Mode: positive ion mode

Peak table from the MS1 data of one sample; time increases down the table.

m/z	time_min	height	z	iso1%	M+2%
141.967	7.80	7.3e1	-	-	-
115.968	7.81	2.5e1	-	-	-
114.973	7.81	2.0e1	-	-	-
114.072	7.81	1.0e1	-	-	-
126.957	7.82	9.1e0	-	-	-
128.955	7.83	8.2e1	-	-	-
241.893	7.83	2.1e1	-	-	-
137.986	7.84	1.3e1	-	-	-
109.107	7.84	8.1e0	-	-	-
115.961	7.86	2.6e1	-	-	-
169.987	7.86	2.1e1	-	-	-
172.001	7.86	2.1e1	-	-	-
112.511	7.86	7.1e0	-	-	-
155.980	7.86	5.1e0	-	-	-
111.982	7.86	3.2e1	-	-	-
303.883	7.86	1.1e1	-	-	-
102.032	7.86	8.4e0	-	-	-
523.281	7.86	6.1e0	-	-	-
112.964	7.87	2.1e1	-	-	-
331.078	7.87	7.1e0	-	-	-
607.323	7.88	8.3e1	-	-	-
141.968	7.88	7.4e1	-	-	-
854.131	7.88	5.1e0	-	-	-
141.004	7.90	7.7e0	-	-	-
485.288	7.91	1.5e1	-	-	-
199.988	7.91	9.1e0	-	-	-
100.512	7.92	2.1e1	-	-	-
640.257	7.92	2.0e1	-	-	-
641.227	7.92	1.7e1	-	-	-
111.520	7.93	1.5e1	-	-	-
171.995	7.95	1.7e1	-	-	-
141.964	7.96	6.0e1	-	-	-
524.264	7.96	3.1e1	-	-	-
111.986	7.96	2.8e1	-	-	-
602.361	7.97	1.1e2	-	-	-
257.231	7.97	9.5e1	-	-	-
505.285	7.97	6.6e1	-	-	-
680.277	7.97	5.4e1	-	-	-
682.279	7.97	4.8e1	-	-	-
595.249	7.97	8.1e0	-	-	-
140.991	7.97	1.5e1	-	-	-
126.957	7.97	1.5e1	-	-	-
275.198	7.98	1.8e1	-	-	-
145.969	7.98	5.7e0	-	-	-
159.976	7.99	2.2e1	-	-	-
533.296	7.99	1.4e1	-	-	-
485.294	8.00	5.3e1	-	-	-
112.963	8.00	2.1e1	-	-	-
552.311	8.00	1.6e1	-	-	-
299.244	8.01	6.8e1	-	-	-
547.287	8.01	5.4e1	-	-	-
641.249	8.02	3.7e1	-	-	-
488.280	8.02	1.4e1	-	-	-
115.983	8.02	1.1e1	-	-	-
139.025	8.02	5.2e0	-	-	-
100.014	8.03	7.1e0	-	-	-
282.237	8.03	6.1e0	-	-	-
155.978	8.04	7.1e0	-	-	-
186.965	8.05	6.2e1	-	-	-
184.988	8.05	1.8e1	-	-	-
141.960	8.07	5.3e1	-	-	-
171.992	8.07	1.7e1	-	-	-
126.967	8.08	1.7e1	-	-	-
149.022	8.08	1.3e1	-	-	-
102.090	8.08	1.1e1	-	-	-
465.252	8.08	1.0e1	-	-	-
169.980	8.09	2.5e1	-	-	-
142.966	8.09	9.1e0	-	-	-
145.937	8.11	1.7e1	-	-	-
139.995	8.12	2.5e1	-	-	-
159.975	8.12	2.0e1	-	-	-
679.273	8.12	1.8e1	-	-	-
853.198	8.13	7.1e0	-	-	-
100.511	8.13	2.4e1	-	-	-
187.969	8.13	9.3e0	-	-	-
124.964	8.13	4.1e0	-	-	-
115.965	8.16	2.6e1	-	-	-
250.183	8.16	6.1e0	-	-	-
154.989	8.19	2.4e1	-	-	-
112.017	8.21	6.1e1	-	-	-
113.968	8.22	7.9e1	-	-	-
110.022	8.22	3.4e1	-	-	-
111.983	8.22	3.0e1	-	-	-
193.154	8.23	7.1e0	-	-	-
1469.044	8.23	4.1e0	-	-	-
113.965	8.24	9.0e1	-	-	-
100.507	8.24	2.2e1	-	-	-
141.964	8.24	7.8e1	-	-	-
114.971	8.24	1.5e1	-	-	-
102.015	8.25	5.1e0	-	-	-
171.998	8.30	2.3e1	-	-	-
175.159	8.30	9.4e0	-	-	-
161.002	8.30	4.1e0	-	-	-
111.985	8.30	3.4e1	-	-	-
258.889	8.30	1.9e1	-	-	-
117.935	8.31	7.4e0	-	-	-
169.984	8.32	3.0e1	-	-	-
101.073	8.32	1.1e1	-	-	-
155.979	8.32	8.1e0	-	-	-
228.198	8.33	4.9e1	-	-	-
137.971	8.33	1.3e1	-	-	-
109.101	8.33	5.1e0	-	-	-
107.077	8.33	4.1e0	-	-	-
138.001	8.34	5.1e0	-	-	-
250.180	8.35	2.3e1	-	-	-
139.988	8.35	2.6e1	-	-	-
130.971	8.37	9.7e1	-	-	-
139.993	8.38	2.6e1	-	-	-
112.017	8.40	6.2e1	-	-	-
243.890	8.40	1.0e1	-	-	-
128.956	8.41	8.2e1	-	-	-
111.984	8.41	2.9e1	-	-	-
102.035	8.41	7.1e0	-	-	-
113.020	8.42	9.7e0	-	-	-
186.964	8.44	6.6e1	-	-	-
366.156	8.44	2.2e1	-	-	-
111.520	8.44	1.5e1	-	-	-
101.513	8.44	7.1e0	-	-	-
186.957	8.45	4.8e1	-	-	-
110.019	8.45	3.9e1	-	-	-
115.964	8.45	3.0e1	-	-	-
149.961	8.45	1.1e1	-	-	-
153.955	8.46	4.1e0	-	-	-
145.939	8.47	1.3e1	-	-	-
565.298	8.49	1.7e1	-	-	-
200.004	8.50	9.1e0	-	-	-
100.026	8.50	3.0e0	-	-	-
114.977	8.51	1.7e1	-	-	-
141.964	8.52	7.9e1	-	-	-
100.511	8.52	3.0e1	-	-	-
158.008	8.52	1.1e1	-	-	-
387.179	8.53	2.0e1	-	-	-
497.318	8.53	1.2e1	-	-	-
113.059	8.53	1.1e1	-	-	-
128.956	8.55	8.0e1	-	-	-
145.927	8.56	1.1e1	-	-	-
153.030	8.56	4.8e0	-	-	-
110.515	8.56	3.0e0	-	-	-
113.967	8.57	9.0e1	-	-	-
184.989	8.57	2.4e1	-	-	-
176.982	8.57	6.1e0	-	-	-
101.507	8.57	4.2e0	-	-	-
110.021	8.57	2.7e1	-	-	-
140.999	8.57	1.6e1	-	-	-
130.969	8.58	8.2e1	-	-	-
112.963	8.59	1.5e1	-	-	-
114.073	8.59	1.1e1	-	-	-
100.505	8.61	2.2e1	-	-	-
111.517	8.63	1.5e1	-	-	-
418.227	8.64	2.6e1	-	-	-
139.993	8.66	2.9e1	-	-	-
388.180	8.66	1.2e1	-	-	-
100.013	8.67	6.1e0	-	-	-
115.966	8.68	3.0e1	-	-	-
130.970	8.69	7.2e1	-	-	-
169.982	8.69	2.1e1	-	-	-
112.019	8.70	6.2e1	-	-	-
110.021	8.70	3.8e1	-	-	-
156.986	8.72	1.8e1	-	-	-
143.971	8.72	1.6e1	-	-	-
142.961	8.73	1.0e1	-	-	-
141.967	8.74	7.3e1	-	-	-
111.521	8.75	1.4e1	-	-	-
126.958	8.76	5.1e0	-	-	-
111.984	8.77	2.8e1	-	-	-
160.968	8.77	5.1e0	-	-	-
114.973	8.78	1.5e1	-	-	-
102.092	8.79	5.1e0	-	-	-
100.508	8.80	2.8e1	-	-	-
166.000	8.80	1.2e1	-	-	-
145.961	8.80	1.2e1	-	-	-
112.516	8.80	1.0e1	-	-	-
102.511	8.81	5.5e0	-	-	-
128.953	8.82	7.6e1	-	-	-
158.023	8.82	3.9e0	-	-	-
143.964	8.84	2.2e1	-	-	-
182.987	8.85	3.4e1	-	-	-
101.078	8.85	5.3e0	-	-	-
117.927	8.85	4.1e0	-	-	-
139.994	8.85	3.0e1	-	-	-
115.968	8.86	2.7e1	-	-	-
112.963	8.86	1.9e1	-	-	-
112.522	8.86	1.1e1	-	-	-
346.134	8.88	4.1e0	-	-	-
154.997	8.89	3.0e1	-	-	-
113.019	8.89	1.6e1	-	-	-
112.954	8.90	1.2e1	-	-	-
259.907	8.90	7.1e0	-	-	-
101.015	8.90	4.1e0	-	-	-
236.975	8.90	5.1e0	-	-	-
275.204	8.91	8.3e1	-	-	-
110.021	8.92	4.2e1	-	-	-
141.970	8.93	7.4e1	-	-	-
186.962	8.93	6.2e1	-	-	-
293.210	8.94	1.4e1	-	-	-
140.995	8.95	8.3e0	-	-	-
137.986	8.96	8.5e0	-	-	-
126.952	8.96	6.3e0	-	-	-
128.957	8.96	7.9e1	-	-	-
155.993	8.97	9.8e0	-	-	-
112.959	8.98	1.8e1	-	-	-
156.967	8.98	1.4e1	-	-	-
112.018	8.99	7.1e1	-	-	-
100.506	9.00	2.8e1	-	-	-
182.989	9.01	2.5e1	-	-	-
117.972	9.01	7.1e0	-	-	-
128.955	9.01	7.2e1	-	-	-
388.542	9.01	7.1e0	-	-	-
163.081	9.02	1.1e1	-	-	-
187.966	9.02	8.1e0	-	-	-
268.126	9.03	1.9e1	-	-	-
586.022	9.03	7.1e0	-	-	-
260.028	9.04	9.1e0	-	-	-
165.996	9.04	9.1e0	-	-	-
419.235	9.05	8.8e1	-	-	-
425.147	9.05	5.0e1	-	-	-
115.967	9.05	2.4e1	-	-	-
491.104	9.06	9.1e0	-	-	-
241.890	9.07	2.2e1	-	-	-
111.520	9.07	1.8e1	-	-	-
113.014	9.07	9.2e0	-	-	-
102.025	9.07	6.1e0	-	-	-
186.965	9.07	6.4e1	-	-	-
110.019	9.07	3.1e1	-	-	-
111.981	9.07	2.4e1	-	-	-
289.300	9.08	1.4e1	-	-	-
443.093	9.09	5.1e0	-	-	-
419.228	9.10	7.2e1	-	-	-
417.222	9.10	6.1e0	-	-	-
288.295	9.11	7.4e1	-	-	-
587.009	9.11	5.1e0	-	-	-
404.021	9.11	4.1e0	-	-	-
486.102	9.12	1.1e2	-	-	-
185.994	9.12	1.3e1	-	-	-
826.268	9.13	9.1e1	1	69	-
487.108	9.13	7.3e1	-	-	-
426.149	9.13	2.1e1	-	-	-
143.980	9.14	1.5e1	-	-	-
282.110	9.14	1.4e1	-	-	-
489.104	9.15	4.4e1	-	-	-
235.066	9.15	1.5e1	-	-	-
137.991	9.15	9.0e0	-	-	-
213.071	9.15	4.1e0	-	-	-
487.265	9.16	1.2e1	-	-	-
456.234	9.16	7.1e0	-	-	-
100.013	9.16	6.1e0	-	-	-
412.170	9.17	9.1e0	-	-	-
169.983	9.18	2.3e1	-	-	-
114.963	9.18	1.4e1	-	-	-
114.077	9.18	1.1e1	-	-	-
172.002	9.18	1.9e1	-	-	-
141.004	9.19	1.4e1	-	-	-
102.101	9.19	6.4e0	-	-	-
154.989	9.20	2.1e1	-	-	-
159.968	9.21	2.0e1	-	-	-
313.278	9.21	6.1e0	-	-	-
141.968	9.22	8.1e1	-	-	-
241.892	9.22	2.8e1	-	-	-
172.991	9.23	1.4e1	-	-	-
141.964	9.23	7.2e1	-	-	-
258.894	9.23	1.4e1	-	-	-
111.525	9.25	2.2e1	-	-	-
199.992	9.25	5.1e0	-	-	-
111.980	9.26	2.3e1	-	-	-
172.986	9.26	1.3e1	-	-	-
201.008	9.26	8.2e0	-	-	-
100.953	9.26	4.1e0	-	-	-
112.020	9.28	6.5e1	-	-	-
114.972	9.28	1.1e1	-	-	-
115.967	9.29	3.6e1	-	-	-
467.287	9.29	1.7e1	-	-	-
112.522	9.29	1.4e1	-	-	-
100.006	9.29	6.1e0	-	-	-
276.907	9.29	4.1e0	-	-	-
101.512	9.30	6.1e0	-	-	-
115.971	9.32	2.6e1	-	-	-
117.960	9.32	1.3e1	-	-	-
158.006	9.32	9.8e0	-	-	-
128.955	9.33	8.2e1	-	-	-
100.019	9.33	1.2e1	-	-	-
114.978	9.33	1.0e1	-	-	-
130.971	9.34	7.4e1	-	-	-
288.295	9.34	4.0e1	-	-	-
147.975	9.34	6.1e0	-	-	-
228.280	9.35	2.4e1	-	-	-
143.004	9.35	7.1e0	-	-	-
100.509	9.39	2.8e1	-	-	-
172.976	9.39	9.1e0	-	-	-
111.521	9.39	2.1e1	-	-	-
112.958	9.39	1.8e1	-	-	-
449.280	9.39	1.8e1	-	-	-
169.987	9.40	3.1e1	-	-	-
258.899	9.40	1.9e1	-	-	-
115.962	9.40	1.7e1	-	-	-
112.523	9.41	1.4e1	-	-	-
117.962	9.42	1.4e1	-	-	-
139.037	9.42	5.4e0	-	-	-
101.072	9.43	7.0e0	-	-	-
169.979	9.44	1.7e1	-	-	-
138.980	9.44	4.1e0	-	-	-
176.969	9.45	5.2e0	-	-	-
183.985	9.45	5.1e0	-	-	-
111.526	9.46	2.9e1	-	-	-
114.976	9.46	1.3e1	-	-	-
110.521	9.46	9.4e0	-	-	-
149.952	9.46	8.1e0	-	-	-
155.024	9.46	6.1e0	-	-	-
159.968	9.48	1.9e1	-	-	-
141.001	9.49	1.9e1	-	-	-
112.017	9.50	8.2e1	-	-	-
110.020	9.50	4.3e1	-	-	-
100.009	9.50	8.1e0	-	-	-
111.522	9.50	2.0e1	-	-	-
125.970	9.50	7.1e0	-	-	-
187.966	9.50	6.1e0	-	-	-
144.983	9.51	5.1e0	-	-	-
154.999	9.52	3.1e1	-	-	-
199.987	9.53	8.9e0	-	-	-
169.987	9.54	3.2e1	-	-	-
243.892	9.54	1.4e1	-	-	-
467.287	9.56	3.8e1	-	-	-
115.969	9.56	2.9e1	-	-	-
127.966	9.56	6.0e0	-	-	-
1705.558	9.56	5.1e0	-	-	-
100.514	9.57	2.3e1	-	-	-
111.533	9.58	1.4e1	-	-	-
128.958	9.60	7.5e1	-	-	-
130.971	9.60	6.8e1	-	-	-
418.221	9.61	1.2e1	-	-	-
114.968	9.62	1.0e1	-	-	-
485.293	9.64	1.6e1	-	-	-
167.999	9.64	3.0e0	-	-	-
141.970	9.65	7.5e1	-	-	-
115.964	9.65	3.1e1	-	-	-
139.993	9.66	3.5e1	-	-	-
113.020	9.66	1.6e1	-	-	-
183.009	9.68	1.3e1	-	-	-
144.985	9.68	1.0e1	-	-	-
111.517	9.70	2.0e1	-	-	-
137.992	9.70	1.2e1	-	-	-
138.986	9.70	7.1e0	-	-	-
153.003	9.70	6.1e0	-	-	-
111.719	9.70	3.0e0	-	-	-
159.967	9.71	1.6e1	-	-	-
100.506	9.72	3.2e1	-	-	-
142.988	9.74	9.6e0	-	-	-
112.519	9.76	1.4e1	-	-	-
100.011	9.76	9.7e0	-	-	-
201.023	9.76	5.4e0	-	-	-
467.270	9.77	2.7e1	-	-	-
127.976	9.77	6.1e0	-	-	-
113.968	9.81	8.0e1	-	-	-
450.282	9.81	9.1e0	-	-	-
1191.564	9.81	6.1e0	-	-	-
128.956	9.82	7.1e1	-	-	-
159.971	9.82	2.1e1	-	-	-
182.980	9.82	1.9e1	-	-	-
125.972	9.82	8.0e0	-	-	-
154.997	9.83	3.8e1	-	-	-
117.931	9.83	7.1e0	-	-	-
113.966	9.85	7.8e1	-	-	-
186.965	9.85	7.3e1	-	-	-
169.986	9.85	2.6e1	-	-	-
638.340	9.87	6.1e0	-	-	-
111.982	9.88	2.6e1	-	-	-
467.290	9.89	1.8e1	-	-	-
172.976	9.89	1.4e1	-	-	-
114.018	9.89	4.1e0	-	-	-
183.086	9.90	5.3e1	-	-	-
143.954	9.90	2.4e1	-	-	-
140.998	9.90	2.0e1	-	-	-
100.510	9.91	3.6e1	-	-	-
111.527	9.91	2.3e1	-	-	-
139.025	9.92	8.4e0	-	-	-
115.966	9.94	2.8e1	-	-	-
339.281	9.94	1.0e1	-	-	-
115.981	9.95	1.6e1	-	-	-
113.966	9.96	7.1e1	-	-	-
117.965	9.97	1.3e1	-	-	-
154.997	9.98	2.8e1	-	-	-
111.514	9.98	1.8e1	-	-	-
182.988	9.99	2.7e1	-	-	-
112.017	10.00	9.3e1	-	-	-
417.224	10.00	9.1e0	-	-	-
117.954	10.01	1.9e1	-	-	-
143.963	10.02	2.4e1	-	-	-
111.524	10.03	2.6e1	-	-	-
200.001	10.03	9.1e0	-	-	-
128.957	10.04	6.4e1	-	-	-
145.935	10.04	1.4e1	-	-	-
244.906	10.04	5.1e0	-	-	-
171.996	10.05	2.3e1	-	-	-
139.033	10.05	6.1e0	-	-	-
318.301	10.06	3.9e1	-	-	-
113.024	10.06	1.2e1	-	-	-
101.008	10.06	6.1e0	-	-	-
145.954	10.07	1.4e1	-	-	-
126.968	10.07	1.2e1	-	-	-
462.310	10.07	7.1e0	-	-	-
113.969	10.08	8.4e1	-	-	-
